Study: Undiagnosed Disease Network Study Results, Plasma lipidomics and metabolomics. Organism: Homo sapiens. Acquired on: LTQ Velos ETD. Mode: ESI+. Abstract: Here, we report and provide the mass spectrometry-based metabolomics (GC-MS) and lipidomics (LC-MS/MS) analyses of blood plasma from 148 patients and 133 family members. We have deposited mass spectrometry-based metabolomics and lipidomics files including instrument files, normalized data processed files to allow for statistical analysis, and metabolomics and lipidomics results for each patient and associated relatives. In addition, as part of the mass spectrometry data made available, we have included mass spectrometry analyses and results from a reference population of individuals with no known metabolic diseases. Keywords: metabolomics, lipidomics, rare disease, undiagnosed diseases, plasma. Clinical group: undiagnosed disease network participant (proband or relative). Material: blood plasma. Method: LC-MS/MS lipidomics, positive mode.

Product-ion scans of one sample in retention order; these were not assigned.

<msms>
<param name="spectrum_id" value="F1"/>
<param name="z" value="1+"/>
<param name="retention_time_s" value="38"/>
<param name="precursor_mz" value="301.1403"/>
<moz>90.1136 96.0155 97.1069 102.1155 128.8840 128.9535 204.9389 218.1584 218.8619 240.2310 301.1436</moz>
<y>14 11 15 14 12 84 40 12 16 31 999</y>
</msms>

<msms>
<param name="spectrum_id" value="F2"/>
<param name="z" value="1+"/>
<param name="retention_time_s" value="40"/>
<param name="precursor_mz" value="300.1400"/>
<moz>158.0161 170.1752 215.0478 219.2560 240.1526 242.0380 247.1540 253.1989 256.2736 258.9805 271.3239 272.1798 282.1896 283.3085</moz>
<y>40 77 134 41 149 108 135 48 41 70 74 190 205 999</y>
</msms>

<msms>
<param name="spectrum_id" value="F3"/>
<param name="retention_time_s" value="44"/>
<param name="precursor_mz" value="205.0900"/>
<moz>145.9602 146.9932 149.0384 159.1287 163.0054 169.0893 187.1581 188.1281</moz>
<y>67 147 999 64 232 139 232 156</y>
</msms>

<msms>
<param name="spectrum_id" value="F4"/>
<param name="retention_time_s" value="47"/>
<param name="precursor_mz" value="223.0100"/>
<moz>113.1522 139.0658 164.9256 177.0922 179.2242 180.1550 181.2086 195.1735 205.1646 206.1342 209.8312</moz>
<y>105 87 999 152 160 97 424 365 679 103 50</y>
</msms>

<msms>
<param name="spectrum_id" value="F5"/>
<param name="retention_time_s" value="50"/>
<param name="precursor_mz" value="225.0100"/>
<moz>123.0768 131.0837 138.1141 155.1652 161.1315 166.9681 168.1726 168.9591 181.1125 183.1370 193.0988 196.9576 206.1991 207.2578</moz>
<y>68 56 74 52 70 213 108 57 86 142 67 170 49 999</y>
</msms>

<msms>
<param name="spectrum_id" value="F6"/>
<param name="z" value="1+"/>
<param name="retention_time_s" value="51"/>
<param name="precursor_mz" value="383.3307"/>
<moz>135.1160 157.1508 247.3020 253.2558 261.3005 281.2872 323.1741 324.3089 325.2527 337.3940 338.8561 356.9550 365.3571 366.3338</moz>
<y>103 88 285 110 110 95 176 159 154 172 129 268 999 113</y>
</msms>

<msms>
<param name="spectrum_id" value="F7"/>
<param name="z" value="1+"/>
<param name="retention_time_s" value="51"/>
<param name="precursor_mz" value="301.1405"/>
<moz>128.9533 185.0005 202.9764 204.9414 218.8667 240.2328 301.1434</moz>
<y>80 13 14 32 21 25 999</y>
</msms>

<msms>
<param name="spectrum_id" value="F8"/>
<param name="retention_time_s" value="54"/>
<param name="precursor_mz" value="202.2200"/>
<moz>94.9119 101.9435 142.1856 143.1486 146.1131 159.1904 160.1386 161.0546 184.1214</moz>
<y>21 38 797 54 30 19 46 15 999</y>
</msms>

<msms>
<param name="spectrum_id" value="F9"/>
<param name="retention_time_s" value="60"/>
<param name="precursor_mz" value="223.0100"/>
<moz>123.1530 136.0083 139.1621 141.0672 147.1323 149.0542 161.0797 164.0415 165.0056 177.1917 197.1336 204.1658 205.1694 205.9821</moz>
<y>127 96 89 75 103 185 80 103 890 115 72 99 999 242</y>
</msms>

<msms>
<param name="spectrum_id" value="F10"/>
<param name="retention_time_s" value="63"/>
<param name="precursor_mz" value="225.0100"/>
<moz>111.1257 116.0602 140.1479 163.1888 165.9275 167.0020 169.1566 179.1590 180.9905 182.0473 196.0085 206.2401 207.0772 208.0761</moz>
<y>230 95 109 122 333 464 164 172 136 350 89 132 999 169</y>
</msms>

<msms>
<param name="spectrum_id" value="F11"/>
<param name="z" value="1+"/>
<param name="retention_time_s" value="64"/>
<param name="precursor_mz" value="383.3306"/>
<moz>107.0910 149.1978 157.1076 218.0947 298.9466 301.2180 323.1335 324.9404 327.1835 339.6731 340.9255 346.6621 365.2103 366.2267</moz>
<y>85 144 146 91 131 95 270 170 117 158 92 81 999 243</y>
</msms>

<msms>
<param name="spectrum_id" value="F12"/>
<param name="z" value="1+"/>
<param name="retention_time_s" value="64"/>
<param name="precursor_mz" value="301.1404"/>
<moz>99.8953 128.9534 131.1421 204.9391 218.8651 221.1396 240.2338 248.0301 301.1431</moz>
<y>10 67 11 25 21 11 27 12 999</y>
</msms>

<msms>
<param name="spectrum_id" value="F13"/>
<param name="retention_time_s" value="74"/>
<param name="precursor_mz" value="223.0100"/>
<moz>89.0738 120.9918 123.1155 127.0768 137.1295 149.0081 149.9472 152.0118 165.0236 177.0896 181.1252 187.1935 196.9280 205.0562</moz>
<y>40 111 73 66 55 46 98 30 615 125 128 75 86 999</y>
</msms>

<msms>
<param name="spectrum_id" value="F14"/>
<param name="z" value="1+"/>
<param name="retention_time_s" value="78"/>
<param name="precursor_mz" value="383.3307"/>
<moz>81.0432 107.1152 134.9130 229.2817 245.0658 298.9375 321.2503 322.6924 325.1935 339.0615 356.9893 365.3242 366.3537 368.6534</moz>
<y>84 105 115 182 76 188 89 113 151 98 87 999 126 72</y>
</msms>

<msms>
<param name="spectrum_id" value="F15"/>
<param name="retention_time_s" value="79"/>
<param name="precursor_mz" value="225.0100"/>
<moz>86.1183 126.1526 136.9882 138.8339 142.9935 157.1639 164.1689 167.0181 168.0260 183.1977 197.1707 209.0863 214.1924</moz>
<y>149 278 61 110 108 71 147 999 58 310 198 82 72</y>
</msms>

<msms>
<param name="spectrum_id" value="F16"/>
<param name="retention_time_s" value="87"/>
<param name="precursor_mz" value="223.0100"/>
<moz>112.1462 123.0496 149.1026 163.1162 165.0303 177.1328 178.1875 187.1440 195.0601 204.2343 205.2342 205.9591 207.1421 209.1228</moz>
<y>115 129 290 149 978 358 72 129 112 233 999 168 156 81</y>
</msms>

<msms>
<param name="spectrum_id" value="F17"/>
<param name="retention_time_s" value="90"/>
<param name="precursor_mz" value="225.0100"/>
<moz>99.0954 100.0894 112.9778 114.0881 121.0515 152.9269 165.0593 166.9239 183.1718 189.2182 207.1331 208.1831</moz>
<y>72 77 56 48 104 49 313 277 107 40 999 88</y>
</msms>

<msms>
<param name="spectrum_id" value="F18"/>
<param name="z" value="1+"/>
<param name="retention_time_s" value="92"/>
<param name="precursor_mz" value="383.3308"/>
<moz>129.0244 165.1528 213.1213 229.1893 247.2039 271.1210 300.9783 323.1068 324.0249 324.9110 340.0332 357.0245 365.3631 366.2468</moz>
<y>103 148 122 134 195 155 130 236 98 171 209 212 999 243</y>
</msms>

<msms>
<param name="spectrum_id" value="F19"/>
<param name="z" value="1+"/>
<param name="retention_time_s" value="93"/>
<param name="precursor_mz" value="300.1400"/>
<moz>128.9447 132.1091 144.1212 214.0484 215.1817 219.1016 240.2322 241.0290 242.1077 254.2788 272.1097 281.1663 282.2476 283.2372</moz>
<y>87 60 87 57 54 59 60 449 256 90 50 164 559 999</y>
</msms>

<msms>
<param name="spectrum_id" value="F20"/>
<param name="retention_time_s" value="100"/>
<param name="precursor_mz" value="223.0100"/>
<moz>125.1141 136.1025 149.0211 164.8068 182.0287 187.1947 197.0499 204.2543 206.2071 207.2105</moz>
<y>137 198 96 999 84 216 260 312 163 447</y>
</msms>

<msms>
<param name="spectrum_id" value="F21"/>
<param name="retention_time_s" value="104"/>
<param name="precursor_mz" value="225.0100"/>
<moz>81.0942 109.1151 137.0485 140.0995 145.0176 167.1839 179.1855 183.0754 207.2310</moz>
<y>63 39 18 66 55 187 34 82 999</y>
</msms>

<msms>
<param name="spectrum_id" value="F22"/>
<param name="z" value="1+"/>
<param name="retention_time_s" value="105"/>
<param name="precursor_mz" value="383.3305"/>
<moz>157.0589 163.1507 229.1814 239.1506 247.2513 253.2296 298.8497 309.3259 322.9893 325.1883 326.0464 344.7876 347.1317 365.2828</moz>
<y>129 170 160 153 318 154 175 269 368 352 146 128 203 999</y>
</msms>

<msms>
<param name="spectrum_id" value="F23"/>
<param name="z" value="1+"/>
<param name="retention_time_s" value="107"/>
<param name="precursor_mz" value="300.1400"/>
<moz>88.1223 145.1162 185.1365 213.1999 241.0073 242.1414 257.3025 259.9607 262.3129 264.0894 272.2717 275.9037 282.2441 283.1923</moz>
<y>97 68 70 101 231 99 53 158 115 79 87 62 558 999</y>
</msms>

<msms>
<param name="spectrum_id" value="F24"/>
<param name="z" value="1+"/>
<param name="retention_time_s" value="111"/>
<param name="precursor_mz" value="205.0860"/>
<moz>124.9948 149.1345 161.1522 164.1471 188.0473</moz>
<y>53 999 271 56 113</y>
</msms>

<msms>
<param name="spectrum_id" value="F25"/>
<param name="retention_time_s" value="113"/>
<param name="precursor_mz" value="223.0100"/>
<moz>94.9904 123.1340 137.1560 164.9743 166.2029 177.1264 178.0218 182.0356 187.0570 194.1713 205.1773</moz>
<y>91 102 156 485 338 419 65 64 55 61 999</y>
</msms>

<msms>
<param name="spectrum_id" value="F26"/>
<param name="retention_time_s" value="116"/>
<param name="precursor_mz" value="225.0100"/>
<moz>97.0912 111.0971 121.1403 131.1722 138.1295 153.1813 165.0631 166.1253 167.0463 168.9046 179.0970 181.1627 187.0696 213.1257</moz>
<y>184 242 298 505 485 320 906 806 999 581 614 545 218 286</y>
</msms>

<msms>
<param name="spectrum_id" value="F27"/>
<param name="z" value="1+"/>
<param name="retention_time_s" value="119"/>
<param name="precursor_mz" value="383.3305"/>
<moz>163.1930 199.1140 239.1311 247.2924 271.1759 301.9205 323.1102 325.1247 338.8297 343.0030 347.1133 356.9868 365.3948 366.2267</moz>
<y>90 84 112 102 67 83 250 113 104 94 109 68 999 118</y>
</msms>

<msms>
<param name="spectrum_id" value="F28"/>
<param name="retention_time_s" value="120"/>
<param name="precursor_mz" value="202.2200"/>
<moz>131.1044 142.1844 143.0508 143.9644 160.1397 161.0580 184.2155</moz>
<y>32 332 81 55 74 133 999</y>
</msms>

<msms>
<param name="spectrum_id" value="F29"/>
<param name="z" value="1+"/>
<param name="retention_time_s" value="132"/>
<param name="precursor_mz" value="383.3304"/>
<moz>163.1917 213.2618 215.1552 253.2010 285.1223 297.1714 323.1457 324.3473 325.1056 337.2608 355.2309 365.2476 366.3071 383.3327</moz>
<y>118 129 111 138 274 106 121 115 249 99 105 999 233 927</y>
</msms>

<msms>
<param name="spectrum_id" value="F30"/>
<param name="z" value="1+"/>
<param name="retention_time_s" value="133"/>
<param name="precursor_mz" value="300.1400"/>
<moz>196.1964 199.0948 200.1863 204.0766 207.1425 241.2902 255.2571 257.1060 258.8704 263.9541 266.2097 268.0330 282.3094 283.2231</moz>
<y>47 51 62 68 47 135 38 59 102 45 58 47 347 999</y>
</msms>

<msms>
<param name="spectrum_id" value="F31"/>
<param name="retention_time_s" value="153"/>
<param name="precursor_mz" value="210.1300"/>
<moz>191.0897 192.0593 193.0645</moz>
<y>288 999 514</y>
</msms>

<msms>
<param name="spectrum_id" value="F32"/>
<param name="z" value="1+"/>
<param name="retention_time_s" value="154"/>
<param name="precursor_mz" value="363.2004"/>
<moz>104.1391 104.9922 128.9536 147.9672 200.9996 215.0781 229.9951 268.0717 355.8927 363.1963</moz>
<y>33 420 196 37 36 116 40 34 45 999</y>
</msms>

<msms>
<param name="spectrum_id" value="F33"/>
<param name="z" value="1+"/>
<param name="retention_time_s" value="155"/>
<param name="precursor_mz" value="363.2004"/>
<moz>149.1138 193.1882 215.1205 247.1273 251.2009 275.3329 280.9634 285.2260 297.2848 303.2829 305.0861 309.1700 327.1908 345.2720</moz>
<y>147 637 449 119 135 161 999 113 118 170 114 240 724 586</y>
</msms>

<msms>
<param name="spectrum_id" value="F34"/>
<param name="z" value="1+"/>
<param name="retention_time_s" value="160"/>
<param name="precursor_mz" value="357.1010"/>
<moz>128.9536 164.9204 186.9118 193.0951 197.0778 209.0789 215.0766 234.9180 274.9101 275.0679 293.0758 297.1227 329.0181 357.1014</moz>
<y>649 540 232 999 69 170 337 96 412 152 75 77 68 80</y>
</msms>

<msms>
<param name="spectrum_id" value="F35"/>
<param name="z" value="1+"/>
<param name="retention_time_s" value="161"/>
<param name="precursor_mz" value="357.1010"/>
<moz>193.0662 196.9403 209.1507 274.9434 276.1337 283.3357 284.9951 297.1976 301.1509 315.2167 325.1712 339.2451 340.1941 348.6633</moz>
<y>999 45 47 139 51 77 32 257 47 58 41 106 86 45</y>
</msms>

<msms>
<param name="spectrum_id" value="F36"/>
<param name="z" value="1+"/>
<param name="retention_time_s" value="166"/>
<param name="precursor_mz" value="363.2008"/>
<moz>104.9921 121.0651 128.9537 163.1115 215.0782 241.1588 267.1740 269.1910 281.1901 285.1867 297.1856 309.1849 327.1960 345.2064</moz>
<y>458 814 535 330 126 225 509 368 237 204 214 755 999 531</y>
</msms>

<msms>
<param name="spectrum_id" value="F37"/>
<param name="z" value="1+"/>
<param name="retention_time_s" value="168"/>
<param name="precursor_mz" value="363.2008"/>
<moz>193.2479 247.2511 251.2454 267.1749 269.2535 279.1176 281.1732 285.1441 291.3101 297.3380 309.2502 327.2914 331.1660 345.2617</moz>
<y>115 94 61 210 78 71 239 61 100 187 434 999 58 500</y>
</msms>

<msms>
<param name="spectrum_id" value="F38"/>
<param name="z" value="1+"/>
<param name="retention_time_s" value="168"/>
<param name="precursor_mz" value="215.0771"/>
<moz>214.0900 214.1419 214.2170 215.0244 215.0415 215.0770 215.1254 215.1760</moz>
<y>119 198 15 6 6 999 128 7</y>
</msms>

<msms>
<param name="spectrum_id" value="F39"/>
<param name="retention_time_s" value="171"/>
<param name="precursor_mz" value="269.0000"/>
<moz>95.0852 104.9921 128.9536 174.8982 186.9126 186.9951 187.8317 209.0600 209.2009 227.0704 228.8545 251.2010 252.0564 252.1970</moz>
<y>40 396 999 32 106 101 37 920 71 416 34 70 59 32</y>
</msms>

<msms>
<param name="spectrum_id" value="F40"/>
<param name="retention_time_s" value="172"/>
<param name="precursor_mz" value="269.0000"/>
<moz>128.9143 137.0767 155.1547 187.0511 191.2007 193.1461 195.1991 205.2063 209.1727 223.1837 233.2299 236.8677 251.2133 252.1151</moz>
<y>64 35 48 248 66 60 67 56 182 68 155 76 999 50</y>
</msms>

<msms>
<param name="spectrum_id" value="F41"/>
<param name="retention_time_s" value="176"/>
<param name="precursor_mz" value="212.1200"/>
<moz>74.0937 109.1457 123.1372 126.1279 135.1440 149.9589 153.1600 177.1169 193.1766 194.2496 195.1501</moz>
<y>44 80 137 233 28 85 999 85 144 741 157</y>
</msms>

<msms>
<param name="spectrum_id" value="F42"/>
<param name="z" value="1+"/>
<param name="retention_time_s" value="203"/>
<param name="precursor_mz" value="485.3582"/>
<moz>102.1344 128.1658 184.1238 185.1452 302.1492 303.1524 345.2043 385.1982 386.3593 401.1209 424.4283 427.7309 467.1897 468.3395</moz>
<y>35 26 999 42 174 24 25 232 22 18 17 16 21 20</y>
</msms>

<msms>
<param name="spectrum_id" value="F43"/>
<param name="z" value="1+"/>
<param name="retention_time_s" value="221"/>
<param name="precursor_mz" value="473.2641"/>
<moz>372.1353 375.2023 388.1224 413.3317 414.1993 415.0862 416.1725 417.2893 428.7534 436.8620 438.2329 447.0860 455.3669 456.3187</moz>
<y>131 217 130 462 184 683 182 999 157 305 136 126 882 270</y>
</msms>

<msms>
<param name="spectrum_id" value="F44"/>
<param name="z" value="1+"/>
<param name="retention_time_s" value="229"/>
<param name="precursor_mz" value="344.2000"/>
<moz>143.9810 163.0400 170.1716 243.1698 284.2882 285.1738 286.1498 287.0576 290.2985 302.2150 313.9494 317.9186 326.2843 327.2809</moz>
<y>85 100 56 68 336 668 193 68 77 64 67 91 265 999</y>
</msms>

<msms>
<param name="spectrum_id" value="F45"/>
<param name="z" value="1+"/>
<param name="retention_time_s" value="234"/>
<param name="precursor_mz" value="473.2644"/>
<moz>295.2707 353.8675 357.2496 361.1825 379.3174 391.3108 413.0956 414.3104 415.2105 417.2429 427.4574 437.2398 454.5566 455.4199</moz>
<y>35 44 51 40 46 41 103 63 122 475 42 999 89 245</y>
</msms>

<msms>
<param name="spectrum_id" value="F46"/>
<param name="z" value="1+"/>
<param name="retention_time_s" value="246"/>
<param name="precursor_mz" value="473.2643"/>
<moz>315.2534 343.3672 356.3574 357.2868 361.2220 391.1314 413.2526 415.1588 417.2774 428.9428 430.9661 432.1350 437.4046 455.2357</moz>
<y>174 99 100 377 102 88 269 684 999 133 108 107 733 578</y>
</msms>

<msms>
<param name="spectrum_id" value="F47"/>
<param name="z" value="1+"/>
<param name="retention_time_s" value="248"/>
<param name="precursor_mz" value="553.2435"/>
<moz>296.2694 338.9678 377.1704 467.2243 468.2856 493.0293 495.0914 495.9033 509.3339 510.1773 513.1322 516.9627 535.1294 536.4199</moz>
<y>33 42 44 47 106 145 999 90 33 81 35 40 117 49</y>
</msms>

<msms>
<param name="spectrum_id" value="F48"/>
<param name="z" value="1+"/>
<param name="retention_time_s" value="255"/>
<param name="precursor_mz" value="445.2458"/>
<moz>302.0946 363.0153 364.1088 373.3318 383.2058 385.1314 386.1094 387.1484 400.0539 401.1471 409.3566 427.3580 429.2374 437.3231</moz>
<y>43 91 49 47 65 145 112 337 51 94 143 291 999 131</y>
</msms>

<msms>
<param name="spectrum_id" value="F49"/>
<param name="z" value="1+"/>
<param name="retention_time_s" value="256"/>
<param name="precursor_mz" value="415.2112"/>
<moz>119.0751 127.0575 271.2950 353.1616 355.1103 357.1716 358.1232 369.3333 371.0142 388.8731 396.1912 397.3608 398.3562 407.2939</moz>
<y>603 98 324 199 248 879 113 299 102 84 113 999 148 93</y>
</msms>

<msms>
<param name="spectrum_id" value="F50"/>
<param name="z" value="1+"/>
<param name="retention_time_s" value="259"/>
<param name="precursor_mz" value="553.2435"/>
<moz>371.2845 437.3761 469.2370 490.4146 492.4915 493.3004 494.3586 495.2215 509.7359 517.2665 527.4550 531.7744 534.5634 535.3526</moz>
<y>40 23 48 31 40 113 73 999 46 103 25 26 52 112</y>
</msms>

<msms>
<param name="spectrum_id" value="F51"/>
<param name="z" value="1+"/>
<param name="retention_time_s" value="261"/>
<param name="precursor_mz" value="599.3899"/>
<moz>159.0448 184.1735 202.1270 216.1097 298.1800 302.1982 385.2521 416.3327 459.3193 467.4490 499.4019 541.2037 543.4332 581.3578</moz>
<y>75 552 52 814 957 322 400 123 107 566 999 46 53 93</y>
</msms>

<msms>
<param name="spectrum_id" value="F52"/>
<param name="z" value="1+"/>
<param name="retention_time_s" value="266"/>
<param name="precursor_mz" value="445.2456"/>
<moz>240.9609 341.0753 359.8920 362.9570 385.1532 385.9802 387.1126 409.1971 417.1877 418.9584 427.2139 429.0378 429.9588 436.7873</moz>
<y>74 45 41 47 127 58 200 39 41 36 318 999 107 125</y>
</msms>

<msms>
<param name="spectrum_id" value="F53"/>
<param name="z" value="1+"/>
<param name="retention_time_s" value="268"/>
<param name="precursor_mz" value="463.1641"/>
<moz>128.9536 147.1168 177.0305 239.0474 275.0083 351.0395 354.8706 407.1017 463.1647</moz>
<y>34 33 17 13 305 314 11 999 318</y>
</msms>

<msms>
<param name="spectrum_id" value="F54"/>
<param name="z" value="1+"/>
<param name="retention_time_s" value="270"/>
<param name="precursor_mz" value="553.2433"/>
<moz>116.9631 128.9534 150.8068 162.0167 180.1000 181.8911 195.0424 204.9390 244.7675 369.1825 381.3512 387.4212 439.1290 495.1902</moz>
<y>51 171 53 53 64 56 137 140 55 149 59 54 442 999</y>
</msms>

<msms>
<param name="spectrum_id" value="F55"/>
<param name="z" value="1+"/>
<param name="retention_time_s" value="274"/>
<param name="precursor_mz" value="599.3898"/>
<moz>184.1289 216.1134 298.1691 385.3093 467.3507 499.2475 539.1390 540.6288 541.3325 542.2312 563.3163 581.2242 582.3487 591.1661</moz>
<y>555 186 999 225 131 272 228 133 650 103 94 179 162 87</y>
</msms>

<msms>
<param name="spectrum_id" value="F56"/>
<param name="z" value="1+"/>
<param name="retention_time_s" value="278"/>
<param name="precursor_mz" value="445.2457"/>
<moz>341.0904 359.8753 361.0089 362.9861 369.1985 384.9778 387.1304 401.1983 405.0257 409.3411 427.1964 428.1778 429.0307 436.8187</moz>
<y>52 51 48 135 66 113 183 65 49 71 336 81 999 129</y>
</msms>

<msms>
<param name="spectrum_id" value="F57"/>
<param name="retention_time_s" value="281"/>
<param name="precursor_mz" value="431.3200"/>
<moz>97.0646 98.9840 177.1275 208.9532 210.9503 269.1902 297.2213 317.2465 367.2994 371.1627 377.2840 395.2944 413.3047 431.3156</moz>
<y>201 285 118 134 60 158 114 41 251 43 221 999 425 799</y>
</msms>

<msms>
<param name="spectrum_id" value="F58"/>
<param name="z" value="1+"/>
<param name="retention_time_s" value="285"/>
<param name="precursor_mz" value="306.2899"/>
<moz>109.1067 124.1654 191.0144 208.2450 221.0350 224.2775 226.1438 246.3009 250.0632 265.2245 270.2520 273.9021 288.3080 289.1978</moz>
<y>218 140 210 132 999 221 144 369 263 198 583 262 980 653</y>
</msms>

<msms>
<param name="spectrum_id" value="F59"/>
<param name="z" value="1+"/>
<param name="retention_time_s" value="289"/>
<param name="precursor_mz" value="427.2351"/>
<moz>129.1679 269.1312 287.3025 315.1566 329.2741 334.1797 343.0135 345.0429 367.0929 368.1945 368.9978 386.1546 408.7816 409.4174</moz>
<y>110 999 216 117 93 88 67 166 118 111 224 106 151 199</y>
</msms>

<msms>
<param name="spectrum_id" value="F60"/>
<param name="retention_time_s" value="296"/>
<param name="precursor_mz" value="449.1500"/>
<moz>128.9536 151.8939 181.8253 260.9925 337.0238 365.9308 393.0861 449.1488</moz>
<y>82 16 14 313 260 13 967 999</y>
</msms>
